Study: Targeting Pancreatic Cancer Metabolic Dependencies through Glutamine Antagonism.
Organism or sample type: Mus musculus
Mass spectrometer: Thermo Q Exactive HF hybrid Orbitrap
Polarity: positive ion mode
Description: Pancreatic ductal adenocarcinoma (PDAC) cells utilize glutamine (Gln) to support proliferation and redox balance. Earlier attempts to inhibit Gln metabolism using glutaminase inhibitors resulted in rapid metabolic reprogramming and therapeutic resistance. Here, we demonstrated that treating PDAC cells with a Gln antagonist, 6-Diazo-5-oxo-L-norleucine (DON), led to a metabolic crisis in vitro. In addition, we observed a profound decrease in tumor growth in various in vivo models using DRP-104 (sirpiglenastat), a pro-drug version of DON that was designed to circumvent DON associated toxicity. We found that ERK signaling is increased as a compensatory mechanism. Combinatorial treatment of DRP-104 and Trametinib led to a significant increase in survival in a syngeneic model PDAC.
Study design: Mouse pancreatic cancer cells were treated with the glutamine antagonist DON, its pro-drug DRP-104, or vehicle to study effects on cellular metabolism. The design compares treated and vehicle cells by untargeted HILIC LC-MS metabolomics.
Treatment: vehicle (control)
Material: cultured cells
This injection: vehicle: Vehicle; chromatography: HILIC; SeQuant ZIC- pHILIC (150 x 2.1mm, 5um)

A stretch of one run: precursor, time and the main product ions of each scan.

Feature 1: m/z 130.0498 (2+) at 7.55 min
m/z,Rel. Int.
56.050,6
78.058,7
78.069,5
78.075,4
78.082,9
84.045,100
121.966,10
121.985,12
122.010,8
130.050,11

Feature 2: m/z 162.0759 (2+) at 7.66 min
m/z,Rel. Int.
54.222,5
56.050,25
78.047,9
78.055,6
78.060,20
78.067,7
78.073,10
78.083,20
78.093,6
84.045,100
100.588,5
108.168,7
108.177,6
116.071,54
121.930,4
121.939,7
121.954,6
121.965,21
121.978,9
121.989,18
122.009,21
122.028,5
126.170,7
130.050,29
145.050,8
162.076,6
178.816,6

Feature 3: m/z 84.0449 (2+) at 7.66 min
m/z,Rel. Int.
52.896,3
56.050,61
74.374,3
78.024,3
78.046,7
78.051,4
78.056,13
78.061,8
78.067,6
78.072,7
78.076,9
78.080,9
78.088,14
78.093,5
78.115,3
84.045,100
93.814,3
104.931,4

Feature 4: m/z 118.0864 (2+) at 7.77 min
m/z,Rel. Int.
53.869,1
58.066,32
59.074,24
78.047,2
78.058,6
78.064,2
78.066,2
78.071,7
78.076,2
78.081,6
78.086,2
78.091,2
78.095,2
108.580,1
118.087,100
121.941,2
121.964,7
121.978,2
121.989,9
121.998,2
122.008,6
122.026,2
126.642,2
126.653,1

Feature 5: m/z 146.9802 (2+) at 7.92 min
m/z,Rel. Int.
51.727,6
54.223,9
64.928,52
69.848,7
72.793,7
74.597,6
78.001,6
78.049,15
78.058,30
78.063,14
78.073,27
78.080,16
78.085,17
78.092,17
78.096,7
86.751,6
97.118,6
101.894,7
108.712,8
108.720,11
108.729,10
108.737,14
119.509,6
121.942,7
121.960,27
121.970,22
121.989,47
122.003,17
122.013,23
122.026,10
123.965,100
126.825,8
149.807,6
154.033,7

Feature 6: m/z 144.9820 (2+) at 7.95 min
m/z,Rel. Int.
62.930,47
78.048,7
78.058,17
78.067,10
78.073,4
78.079,17
78.085,7
78.092,9
121.940,6
121.966,100
121.987,18
122.000,8
122.011,7
126.634,4
144.983,8

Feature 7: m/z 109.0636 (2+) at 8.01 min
m/z,Rel. Int.
60.057,44
63.018,100
78.061,8
78.068,6
78.074,12
78.083,10
78.093,5
121.952,6
121.962,10
121.976,6
121.985,18
121.997,4
122.004,9
122.016,5

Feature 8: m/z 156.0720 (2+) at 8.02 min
m/z,Rel. Int.
60.057,100
63.018,64
77.028,7
78.059,7
78.067,6
78.072,5
78.081,6
91.040,10
107.066,27
109.064,97
121.963,6
121.987,9
122.007,6
138.049,74
156.072,13

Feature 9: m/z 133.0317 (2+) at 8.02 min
m/z,Rel. Int.
53.040,6
57.034,4
58.996,13
61.011,74
72.004,8
74.991,6
75.027,4
78.036,4
78.048,4
78.055,6
78.061,12
78.067,9
78.073,12
78.082,16
78.092,5
85.011,6
85.029,14
87.027,100
87.101,6
105.001,5
121.943,4
121.968,9
121.980,17
121.992,13
122.010,14
125.532,4
133.032,39

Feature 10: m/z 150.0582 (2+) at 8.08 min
m/z,Rel. Int.
56.050,97
61.011,71
74.024,7
74.061,6
78.059,6
78.070,7
78.077,4
78.085,5
87.027,13
102.055,26
104.053,100
121.959,6
121.979,8
121.996,7
122.005,5
133.032,68
150.058,12

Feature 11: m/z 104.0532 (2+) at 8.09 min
m/z,Rel. Int.
56.050,34
61.011,100
62.930,9
78.059,12
78.069,11
78.082,13
78.094,5
108.213,5
121.960,9
121.980,7
121.990,12
122.004,7
122.014,4

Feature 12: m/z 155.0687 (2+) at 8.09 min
m/z,Rel. Int.
58.716,12
59.054,72
60.058,30
62.015,20
63.018,62
64.979,12
78.026,13
78.034,13
78.047,20
78.058,62
78.063,17
78.065,11
78.070,58
78.079,58
78.084,22
78.093,24
87.328,13
90.037,13
93.294,14
106.062,31
107.590,15
107.600,18
108.060,100
108.067,14
118.093,12
121.896,12
121.944,14
121.956,45
121.968,19
121.980,72
121.991,26
122.009,42
122.027,20
125.489,19
125.501,14
137.046,54

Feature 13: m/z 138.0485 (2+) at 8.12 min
m/z,Rel. Int.
57.053,6
60.044,6
61.003,12
63.018,69
75.014,6
76.997,4
78.059,9
78.068,6
78.080,8
79.013,5
89.025,8
89.043,11
91.040,100
108.011,4
121.963,8
121.979,6
121.991,7
122.003,7
138.049,52

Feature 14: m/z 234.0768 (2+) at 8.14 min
m/z,Rel. Int.
78.059,6
78.075,5
78.081,6
112.074,23
121.957,8
121.982,10
122.000,7
122.018,4
144.993,100
163.004,4
234.077,94

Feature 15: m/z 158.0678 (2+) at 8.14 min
m/z,Rel. Int.
51.319,7
52.341,7
60.057,100
62.880,7
64.845,7
65.014,62
68.029,7
72.088,8
78.035,10
78.048,10
78.061,27
78.068,30
78.073,23
78.083,40
78.092,16
93.036,15
93.334,7
100.133,9
107.066,26
107.689,14
109.063,8
111.060,98
121.958,29
121.969,17
121.983,64
121.992,16
122.002,29
122.013,25
122.030,10
125.603,13
125.613,17
140.044,79
158.068,10
178.016,9

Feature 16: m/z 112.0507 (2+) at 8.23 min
m/z,Rel. Int.
68.014,2
69.046,8
78.049,1
78.059,5
78.068,4
78.074,2
78.081,5
78.085,2
78.093,2
94.041,5
95.025,30
95.061,13
108.026,2
112.051,100
121.959,5
121.977,3
121.989,4
121.995,2
122.002,3
122.013,2
126.001,1

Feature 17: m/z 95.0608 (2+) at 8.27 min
m/z,Rel. Int.
54.035,10
54.215,2
54.221,2
58.000,2
67.055,2
68.050,23
78.047,4
78.051,3
78.060,8
78.068,7
78.073,3
78.079,7
78.084,4
78.090,4
78.095,4
82.076,2
95.061,100
108.702,3
108.711,2
108.722,3

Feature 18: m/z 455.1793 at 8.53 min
m/z,Rel. Int.
78.058,6
78.075,6
78.081,7
121.961,7
121.986,7
121.993,6
122.005,8
212.095,100

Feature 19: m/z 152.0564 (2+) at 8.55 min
m/z,Rel. Int.
54.209,2
55.030,2
55.582,1
57.629,1
61.161,1
78.035,1
78.044,1
78.049,1
78.058,6
78.062,2
78.072,3
78.076,1
78.078,2
78.083,5
78.089,1
78.094,2
82.041,1
94.018,1
98.017,1
107.035,1
108.464,1
108.476,1
110.035,10
121.893,1
121.939,2
121.956,2
121.966,3
121.983,8
122.006,6
122.015,2
122.026,2
126.519,1
128.046,6
134.047,1
135.030,7
152.057,100

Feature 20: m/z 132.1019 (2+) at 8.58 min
m/z,Rel. Int.
54.208,15
78.012,15
78.027,14
78.035,15
78.045,17
78.058,88
78.067,32
78.072,69
78.083,71
78.094,34
86.097,16
88.636,14
93.816,17
108.688,18
108.706,22
113.567,16
121.898,18
121.961,92
121.977,28
121.988,100
122.010,68
122.031,28
126.786,17

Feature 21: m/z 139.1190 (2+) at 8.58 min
m/z,Rel. Int.
52.952,13
54.209,13
72.429,16
78.035,16
78.048,37
78.056,26
78.061,41
78.069,55
78.075,51
78.079,40
78.085,55
78.095,15
78.853,11
80.218,11
92.111,22
108.193,30
108.201,18
121.039,16
121.935,19
121.959,53
121.976,18
121.985,100
121.996,30
122.005,67
122.018,38
126.195,21

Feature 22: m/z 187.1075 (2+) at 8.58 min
m/z,Rel. Int.
70.066,100
78.046,6
78.055,4
78.060,12
78.067,7
78.074,13
78.084,10
78.093,5
107.724,6
121.954,5
121.962,13
121.978,8
121.991,15
122.000,5
122.010,11
122.029,4
125.654,6
187.107,18

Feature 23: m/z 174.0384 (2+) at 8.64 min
m/z,Rel. Int.
54.221,13
78.024,16
78.034,15
78.043,17
78.057,64
78.066,39
78.072,24
78.074,39
78.078,50
78.084,25
78.090,18
78.095,11
78.139,10
87.324,12
93.816,12
94.009,13
108.432,17
108.441,12
121.936,15
121.955,40
121.965,24
121.982,98
121.996,29
122.006,65
122.028,16
126.491,17
157.759,12
174.039,100

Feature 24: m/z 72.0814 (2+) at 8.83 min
m/z,Rel. Int.
53.039,5
55.055,100
56.050,8
57.058,36
72.082,64
78.080,4

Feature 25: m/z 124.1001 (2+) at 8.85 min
m/z,Rel. Int.
59.068,23
77.092,100
78.069,7
78.079,5
121.961,7
121.988,7
122.006,6

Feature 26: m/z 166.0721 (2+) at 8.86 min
m/z,Rel. Int.
54.208,3
54.222,3
78.030,3
78.046,4
78.058,10
78.063,3
78.066,3
78.071,11
78.077,3
78.081,12
78.092,2
86.713,2
92.918,3
96.056,8
97.040,5
107.024,4
108.177,4
108.184,5
120.081,3
121.051,6
121.959,11
121.968,4
121.984,16
121.995,4
122.004,11
122.013,3
122.018,3
124.051,5
125.035,10
126.186,2
128.508,2
138.077,3
148.062,4
149.046,12
166.072,100
178.833,3

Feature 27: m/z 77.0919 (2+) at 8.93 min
m/z,Rel. Int.
59.068,100
61.065,27
77.092,52

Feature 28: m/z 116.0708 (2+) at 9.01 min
m/z,Rel. Int.
70.066,100
116.071,12

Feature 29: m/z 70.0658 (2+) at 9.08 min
m/z,Rel. Int.
68.050,2
70.066,100
78.044,1
78.049,1
78.056,2
78.068,1
78.072,1
78.077,2
78.087,1

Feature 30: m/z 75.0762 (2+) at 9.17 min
m/z,Rel. Int.
73.061,2
75.076,100
78.069,1
78.081,1

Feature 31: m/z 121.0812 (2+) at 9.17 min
m/z,Rel. Int.
74.073,100
74.079,28
75.076,14
78.057,7
78.071,4
78.081,7
121.080,12

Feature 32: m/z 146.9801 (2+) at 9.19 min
m/z,Rel. Int.
64.928,48
71.152,7
78.025,7
78.045,15
78.054,14
78.060,26
78.069,33
78.075,14
78.082,31
78.086,18
78.094,10
108.462,9
108.470,6
121.936,11
121.953,15
121.965,28
121.984,54
121.993,18
122.008,31
122.017,19
123.964,100
126.545,10
143.099,8

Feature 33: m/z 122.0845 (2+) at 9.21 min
m/z,Rel. Int.
75.076,100
122.085,15

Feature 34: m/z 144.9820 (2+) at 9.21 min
m/z,Rel. Int.
62.930,52
78.037,5
78.047,8
78.055,12
78.061,9
78.071,10
78.077,7
78.082,12
78.089,6
78.094,6
108.144,5
108.161,4
121.938,5
121.966,100
121.982,22
122.007,17
122.029,5
126.157,6
144.982,7

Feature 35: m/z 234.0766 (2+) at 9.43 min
m/z,Rel. Int.
78.060,6
78.086,4
112.074,21
121.967,5
121.982,6
144.993,100
234.077,88

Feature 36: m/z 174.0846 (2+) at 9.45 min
m/z,Rel. Int.
78.053,4
78.058,12
78.069,12
78.082,11
98.078,19
101.070,61
107.782,4
107.791,4
111.065,6
114.055,5
121.963,12
121.983,16
121.997,5
122.008,8
127.076,37
129.102,10
130.068,100
156.074,30
174.086,6

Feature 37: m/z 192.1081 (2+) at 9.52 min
m/z,Rel. Int.
98.078,47
101.070,20
121.984,6
122.006,4
127.076,24
130.068,36
145.100,100
156.074,18
174.085,54
192.108,6

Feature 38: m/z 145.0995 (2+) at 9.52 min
m/z,Rel. Int.
62.930,7
70.056,5
78.046,4
78.053,4
78.059,8
78.066,6
78.076,7
78.082,6
78.092,4
98.078,100
114.073,9
121.958,10
121.967,11
121.982,15
122.003,12
126.081,5
127.076,33
145.099,34

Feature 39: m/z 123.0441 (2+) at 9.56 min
m/z,Rel. Int.
53.040,7
78.046,5
78.053,6
78.059,11
78.066,5
78.071,6
78.076,8
78.081,13
78.090,7
80.050,14
95.050,100
96.045,5
105.045,9
108.832,5
123.044,24

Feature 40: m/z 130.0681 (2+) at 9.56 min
m/z,Rel. Int.
57.071,100
74.097,78
78.055,5
78.079,7
101.070,4
121.961,7
121.983,10
122.009,5
